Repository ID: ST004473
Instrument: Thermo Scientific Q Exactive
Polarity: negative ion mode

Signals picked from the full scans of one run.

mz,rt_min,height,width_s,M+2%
114.936,1.13,1.2e6,3,-
122.025,1.21,2.5e5,38,-
125.900,1.22,1.7e5,5,-
114.936,1.23,1.1e6,4,-
114.936,1.30,1.0e6,3,-
114.936,1.45,8.4e5,35,-
273.128,1.84,3.9e5,11,-
509.331,1.86,2.4e5,11,-
498.931,1.86,1.7e5,11,-
100.946,1.87,1.0e6,9,-
298.943,1.89,3.5e5,13,-
305.050,1.91,4.3e5,10,-
243.032,1.91,4.0e5,15,-
321.044,1.91,3.4e5,11,-
321.211,1.91,1.9e5,10,-
244.908,1.91,1.7e5,15,-
242.911,1.92,9.1e5,15,-
293.180,1.92,8.3e5,10,-
332.174,1.92,2.9e5,9,-
490.281,1.92,2.5e5,13,-
217.977,1.92,2.5e5,13,-
421.227,1.92,5.0e5,12,-
465.305,1.92,2.8e5,12,-
239.998,1.92,2.5e5,13,-
337.206,1.93,1.9e5,9,-
489.278,1.94,8.4e5,13,-
309.175,1.94,5.7e5,10,-
353.201,1.94,3.1e5,10,-
279.164,1.94,3.0e5,11,-
369.137,1.94,2.8e5,12,-
484.306,1.94,2.1e5,10,-
459.231,1.94,1.8e5,10,-
172.991,1.95,1.4e6,12,-
417.211,1.95,2.2e5,10,-
387.185,1.95,1.9e5,9,-
240.914,1.97,1.4e6,14,-
249.150,1.98,6.7e5,10,11
250.145,1.98,4.0e5,11,-
483.170,1.98,3.7e5,14,-
535.284,1.98,2.7e5,9,-
